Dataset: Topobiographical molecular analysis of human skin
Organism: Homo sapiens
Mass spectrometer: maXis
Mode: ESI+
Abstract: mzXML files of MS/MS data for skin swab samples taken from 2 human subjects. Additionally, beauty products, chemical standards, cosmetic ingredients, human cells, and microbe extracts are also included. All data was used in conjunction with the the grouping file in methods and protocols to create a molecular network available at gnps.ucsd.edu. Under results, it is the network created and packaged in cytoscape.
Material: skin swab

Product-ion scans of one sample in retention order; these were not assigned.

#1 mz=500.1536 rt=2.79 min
25-100%:
181.048 343.102
5-25%:
182.051 199.056 401.094 344.097 261.110 365.143 283.149 181.124 241.072 326.091 314.090 125.055 163.078 201.070 289.138 309.040

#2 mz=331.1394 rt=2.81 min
25-100%:
149.058 105.032
5-25%:
255.101 150.064 181.064 237.091 287.129 313.141 151.078 211.073 189.086 111.006 193.088 329.121 155.055 116.071 182.072 106.034

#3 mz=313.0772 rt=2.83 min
25-100%:
149.058 151.038 177.089
5-25%:
105.033 295.079 197.109 261.152 245.108 231.089 131.049 150.061 210.123 75.992 106.044 108.022 129.064 169.049 181.089

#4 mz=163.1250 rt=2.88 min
25-100%:
105.032 107.069
5-25%:
101.095 119.052 163.129 108.071 110.047 128.058 123.077 106.037 89.060 127.048 145.017 101.040 139.062 139.976
0-5%:
158.080 151.071

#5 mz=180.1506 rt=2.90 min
25-100%:
107.069 163.132 154.071 147.042 101.094 164.134
5-25%:
119.050 128.059 161.059 160.094 126.044 163.026 108.071 153.054 168.052 89.059 145.069 145.015

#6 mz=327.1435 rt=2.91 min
25-100%:
163.131 107.068 137.058
5-25%:
295.131 164.135 163.070 285.275 103.055 101.093 108.073 325.193 203.105 286.284 102.098 133.065 121.063 182.106 165.165

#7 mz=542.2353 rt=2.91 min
25-100%:
327.156 137.058 345.166
5-25%:
129.101 426.136 328.158 151.068 141.109 443.234 539.076 181.049 539.551 138.059 225.118 189.086 263.003 187.126 209.090

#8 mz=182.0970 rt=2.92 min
25-100%:
163.132
5-25%:
107.069 164.135

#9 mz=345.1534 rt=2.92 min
25-100%:
185.113 163.074 137.058
5-25%:
105.032 164.077 327.153 186.120 133.065 164.138 122.034 138.062 181.049 163.132
0-5%:
182.050 295.128

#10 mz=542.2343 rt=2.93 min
25-100%:
327.157 137.058 345.167 163.071 295.133
5-25%:
346.168 328.159 138.062 133.098 203.105 144.060 267.161 133.060 296.129 285.123 189.090 122.035 134.074

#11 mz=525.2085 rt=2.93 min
25-100%:
365.134 137.058 327.157 163.071 295.129 267.156
5-25%:
105.032 138.062 181.048 199.057 345.168 366.137 145.063 131.045 133.061 343.096 245.132 328.161

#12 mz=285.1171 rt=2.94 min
25-100%:
185.115 283.124 248.249 208.085 109.098 190.067 249.141 251.057 217.117 242.187 243.234 270.082 91.053 157.057 199.096 95.083 181.116 195.157

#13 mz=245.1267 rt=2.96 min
25-100%:
125.095 171.100 189.111 227.125 228.129 172.104
5-25%:
153.089 97.099 207.140 223.129 225.111 99.010 202.134 215.022 126.100 156.109 219.089 227.161

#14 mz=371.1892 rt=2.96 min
25-100%:
191.141 133.100 209.152 137.095 192.145
5-25%:
134.103 149.130 121.101 173.132 105.067 117.067 138.097 107.086 119.084 369.231 185.111 122.070 136.084

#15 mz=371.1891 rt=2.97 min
25-100%:
191.141 133.100 137.095 209.152
5-25%:
149.131 134.103 135.079 369.222 121.100 122.071 173.130 91.051 192.145 237.138 138.096 105.068 115.052 174.135

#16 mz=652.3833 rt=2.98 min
25-100%:
337.102 635.384 338.106
5-25%:
133.085 349.164 636.385 393.182 149.130 193.099 309.119 309.169 219.014 283.069 311.120 339.175 137.065 572.224 135.077

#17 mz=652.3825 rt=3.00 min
25-100%:
337.103
5-25%:
338.108 308.151 635.382 141.074 479.182 562.578 237.088 339.108 369.235 341.142 459.146 224.188 190.063 309.165 339.177 364.684 304.677

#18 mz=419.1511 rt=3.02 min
25-100%:
205.085 217.084 235.095 167.068 173.057
5-25%:
330.108 190.061 265.105 383.148 145.064 247.093 117.068 401.159 219.100 351.117 115.052 402.157 203.067

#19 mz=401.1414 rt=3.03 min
25-100%:
211.092 167.067 217.085 383.147
5-25%:
384.151 229.085 351.121 330.103 371.144 399.179 156.052 212.097 236.080 207.067 205.078 195.062 125.097 164.045

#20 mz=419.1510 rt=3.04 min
25-100%:
205.083 167.069 235.094 217.084 190.061 383.146 145.063 173.058 206.087 265.102
5-25%:
156.054 401.163 330.106 219.099 351.122 115.053 247.089 117.069

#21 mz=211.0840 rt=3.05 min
25-100%:
167.069 149.056 209.081 135.112 105.032 133.101 177.054 109.101 135.076 150.132 125.055 110.066 152.150 99.045 106.038 181.049 181.080 115.065

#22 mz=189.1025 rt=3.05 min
25-100%:
125.094 171.100
5-25%:
97.100 107.084 126.098 135.076 143.105 153.089 111.079 172.105
0-5%:
127.099

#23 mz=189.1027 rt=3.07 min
25-100%:
125.095 171.099
5-25%:
97.101 153.090 107.086 126.100 143.105 111.078 172.102 149.130 93.070 145.105 126.002 135.079
0-5%:
147.066 173.132 187.110 168.091

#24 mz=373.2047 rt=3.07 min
25-100%:
211.167 193.158 109.100
5-25%:
135.115 212.169 151.111 119.085 137.091 175.146 105.066 149.133 107.084 133.099 176.144 191.142 123.113 123.044 105.080

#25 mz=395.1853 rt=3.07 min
25-100%:
393.186 185.113 233.075 163.126 309.708 127.048 215.085 309.187 157.107 161.054 213.163 245.058 256.094 311.106 169.082 312.127 313.115 347.163

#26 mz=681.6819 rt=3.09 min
25-100%:
365.133 337.103 366.137
5-25%:
338.104 143.117 367.135 339.106 267.154 395.197
0-5%:
309.159 608.273

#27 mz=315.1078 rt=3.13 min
25-100%:
149.058 177.088 105.031
5-25%:
297.180 150.058 178.096 279.140 219.092 129.026 153.118 161.049 163.079 207.101 278.120 298.215 150.985 202.084 148.071

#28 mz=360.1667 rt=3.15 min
25-100%:
163.073 105.032
5-25%:
164.077
0-5%:
165.085 214.070

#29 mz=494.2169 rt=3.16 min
25-100%:
297.146 315.157 107.048 133.063 149.056
5-25%:
191.105 151.037 316.163 298.153 150.065 177.089 165.090 108.051 321.105 491.276 133.029 337.093 279.142

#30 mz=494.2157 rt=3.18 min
25-100%:
297.147 315.157 107.047 133.064 149.058 298.149
5-25%:
316.160 151.036 165.090 177.092 313.095 191.103 402.170 105.067 167.066 248.071 295.132 150.058

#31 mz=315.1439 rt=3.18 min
25-100%:
107.048 149.057 133.064 105.032
5-25%:
177.089 150.061 134.066 105.067 121.062 191.102 106.071 237.089 295.127 103.053 287.050 119.087 235.084 252.210

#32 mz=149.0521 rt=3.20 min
25-100%:
105.032
5-25%:
106.034

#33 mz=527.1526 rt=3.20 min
25-100%:
181.048
5-25%:
185.079 343.099 153.053 199.059 182.050 125.058 325.088 140.044

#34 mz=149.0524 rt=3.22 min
25-100%:
105.033
5-25%:
106.034

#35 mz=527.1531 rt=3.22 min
25-100%:
181.048 343.100
5-25%:
185.079 199.059 325.089 182.052 153.052
0-5%:
186.083 140.045 154.059 344.102

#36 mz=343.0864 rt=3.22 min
25-100%:
163.074 105.032
5-25%:
181.047 164.077 325.092 212.097 99.043 238.060 153.054 173.094 225.076 242.980 166.004 182.060 287.013 107.050 133.066 167.138

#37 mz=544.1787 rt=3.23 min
25-100%:
181.048 337.103 343.100
5-25%:
199.059 153.054 185.081 233.076 140.045 149.057 275.089
0-5%:
154.063 344.103 125.058 182.055 325.093 338.100

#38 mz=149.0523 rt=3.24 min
25-100%:
105.033
5-25%:
106.036
0-5%:
124.048

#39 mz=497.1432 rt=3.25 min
25-100%:
151.038 185.079 313.089
5-25%:
169.047 295.079 152.041 279.134 314.095 153.054 298.148 297.144 296.087 125.061 186.085 280.138 154.060
0-5%:
293.096 155.031

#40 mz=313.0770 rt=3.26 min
25-100%:
149.058
5-25%:
177.087 105.032 295.077 107.048 311.144 238.100 279.134 151.037 311.247 229.222 265.119 239.088 165.050 106.035 153.089 206.134 227.102

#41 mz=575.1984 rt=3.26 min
25-100%:
365.132 337.100 261.111
5-25%:
366.137 233.080 151.076 181.049 338.103 121.101 487.171 533.330 117.074 335.223 275.150 571.559 295.163 337.161 567.324

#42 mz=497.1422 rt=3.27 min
25-100%:
151.037 185.080 313.089
5-25%:
169.047 295.078 125.058 153.052 337.106 289.135 315.106 253.069
0-5%:
152.043 186.083 123.040 235.069 314.092

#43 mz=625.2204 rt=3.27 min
25-100%:
181.048 265.142
5-25%:
343.099 266.146 182.053 268.076 623.320 193.080 344.106 215.101 353.184
0-5%:
143.017 458.268 99.041 125.055 155.065 168.054 285.173

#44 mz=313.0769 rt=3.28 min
25-100%:
149.058 105.031
5-25%:
177.090 150.062 151.041 311.185 297.066 177.135 225.114 105.066 139.076 167.110 210.106 183.096 118.089 161.094 133.059 249.143

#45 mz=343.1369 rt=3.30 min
25-100%:
163.074 105.031
5-25%:
164.077 213.097 183.098
0-5%:
191.099 98.972 305.176 165.123 182.078 194.092 132.097 271.210 109.061 161.094 233.025 265.135 313.115

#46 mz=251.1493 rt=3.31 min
25-100%:
249.148 204.171 161.094 98.954 203.083 207.088 145.105 180.085 199.107 243.064 135.110 116.054 119.085 169.071 209.059 117.068 131.080 167.066

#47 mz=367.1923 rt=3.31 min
25-100%:
365.134
5-25%:
365.188 251.123

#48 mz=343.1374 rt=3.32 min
25-100%:
163.075 105.032
5-25%:
164.076 309.166 181.049 265.184
0-5%:
97.028 226.085 95.085 143.081 233.117 243.033 106.037 181.076 246.046 125.069 184.105 311.060

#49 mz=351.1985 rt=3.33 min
25-100%:
349.163 349.195 333.200 334.201 217.059 240.094 315.148 125.060 127.143 251.092 155.100 165.037 341.164 235.088 269.191
5-25%:
193.124 223.088 247.107

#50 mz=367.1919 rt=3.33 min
25-100%:
365.135
5-25%:
251.121 309.167 365.191
0-5%:
349.202

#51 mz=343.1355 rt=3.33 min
25-100%:
163.074 105.032
5-25%:
164.077
0-5%:
305.166 105.072 137.059 153.089 307.199 227.072 256.101 109.063 122.074 125.095 153.072 239.005 270.092

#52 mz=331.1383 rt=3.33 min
25-100%:
149.058
5-25%:
105.032 151.074 137.058 287.120 150.062 255.105 181.064 285.107 195.074 313.136 106.035 295.190 213.104 293.212
0-5%:
97.067 194.093 248.093

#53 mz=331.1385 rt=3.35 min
25-100%:
149.058
5-25%:
105.033 150.063 277.182 281.169 155.103 273.106 286.192 234.116 221.096 275.088
0-5%:
145.064 194.073 123.047 151.072 183.085 113.060 159.110

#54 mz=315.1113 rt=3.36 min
25-100%:
149.058 105.032 279.137 177.090
5-25%:
280.137 211.075 150.061 165.070 297.146 237.089 298.155 313.160 117.068 151.063 225.092 223.073 257.091 133.059

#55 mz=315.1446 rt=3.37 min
25-100%:
149.058 279.135 105.032 211.075 177.090
5-25%:
225.090 150.059 241.080 280.140 106.036 237.089 223.073 178.093 129.066 199.080 297.153 212.077 183.077

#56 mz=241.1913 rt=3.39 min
25-100%:
163.073 239.161 105.032 223.128 207.140 239.123 123.117 133.102 113.130 219.076 231.059 117.094 167.140 196.069 131.090 183.155 230.072
5-25%:
165.060

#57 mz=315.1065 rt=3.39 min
25-100%:
149.059 313.162 177.089
5-25%:
105.033 279.137 178.091 150.061 225.089 107.049 130.078 291.052 101.062 107.081 173.046 181.143 213.120 76.063 121.061

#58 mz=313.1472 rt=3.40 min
25-100%:
149.058
5-25%:
177.089 105.032 277.179 150.063
0-5%:
225.105 293.157 311.249

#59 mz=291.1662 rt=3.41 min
25-100%:
201.112 111.043 129.052
5-25%:
183.098 137.098 202.114 273.166 184.103 109.063 209.027 259.030 101.057 244.134 157.973 215.110 274.177 233.155 223.093

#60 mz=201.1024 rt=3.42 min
25-100%:
111.043 129.053 101.058
5-25%:
183.100 112.046 119.082 130.056 137.094 109.101 155.107 121.061 171.062
0-5%:
185.051 123.095 129.951 185.012 122.096 184.103

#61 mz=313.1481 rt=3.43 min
25-100%:
149.058 105.031
5-25%:
177.088 150.061 293.172 311.174 261.146 281.178 199.160 91.053 129.060 159.100 207.045 223.102 197.129 105.066 157.087 225.093

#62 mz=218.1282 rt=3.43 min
25-100%:
201.111 129.053 183.098
5-25%:
111.042 101.058 202.114 147.061 159.037 206.068 105.030 188.090 146.040 151.142 165.040 203.034 111.004 123.080 123.119

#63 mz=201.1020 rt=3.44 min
25-100%:
129.054 111.042 101.058
5-25%:
155.103 112.044 139.108 137.090 183.099 102.066 147.063 184.978 84.053 122.952 165.142 184.103 93.066 141.043 185.060

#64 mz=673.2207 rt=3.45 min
25-100%:
181.048 151.039 343.100 313.090
5-25%:
163.073 149.059 105.030 331.152 325.091 140.049 343.151 182.051 152.038 314.095 361.157 115.067 315.120 385.169

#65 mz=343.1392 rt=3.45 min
25-100%:
163.074 105.031
5-25%:
164.077 209.153
0-5%:
121.070 179.085 263.170 149.062 106.034 127.033 193.123 235.172 127.073 248.108 257.097 123.120 125.098 182.054

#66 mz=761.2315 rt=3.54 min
25-100%:
181.048
5-25%:
199.055 343.099 344.106 265.104 401.156 155.068 338.115 182.050 183.058 205.083 217.086 383.142 415.265 607.362 107.049 491.146 127.034

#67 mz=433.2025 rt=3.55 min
25-100%:
307.167 361.178 107.048 349.179 187.111
5-25%:
308.168 131.048 350.180 173.059 133.061 309.173 211.107 108.054 145.065 132.051 267.138 379.185 185.133

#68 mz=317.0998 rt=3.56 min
25-100%:
149.058 177.090 105.032
5-25%:
98.974 150.061 192.076 246.117 110.973 245.148 300.203 128.023 229.078 178.101 189.109 95.085 177.012 300.086 303.221

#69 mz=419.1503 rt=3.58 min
25-100%:
205.085 217.085 265.105 383.147 145.063 235.094 190.061
5-25%:
401.158 167.069 173.059 203.066 202.059 247.095 156.055 369.135 128.060 331.116 402.160

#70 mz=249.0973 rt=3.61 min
25-100%:
239.057 216.064 137.130 162.062 99.045 123.076 233.061 237.116 171.102 186.990 204.107 229.199 152.072 160.981 163.076 215.141 232.919 103.076

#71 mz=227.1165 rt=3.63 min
25-100%:
163.109 209.114 135.116 149.058 181.120
5-25%:
145.099 95.083 105.033 109.101 107.045 119.082 164.113 115.055 123.080 111.076 99.045 121.066 170.055

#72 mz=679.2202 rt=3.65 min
25-100%:
365.133 337.103 366.138
5-25%:
338.105 105.031 337.199 343.103 181.047 339.110 482.081 584.763 527.598
0-5%:
163.075 451.282 558.821 150.064 196.120 335.186

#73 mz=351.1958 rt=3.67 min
25-100%:
349.199 349.160 151.098 192.026 238.072 152.016 171.050 331.177 124.035 334.212 135.082 249.140 173.097 207.146 123.080 134.980 242.064 295.027

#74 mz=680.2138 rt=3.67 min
25-100%:
365.134 337.103 366.137
5-25%:
338.106 337.198 365.196
0-5%:
177.093 247.126 211.112
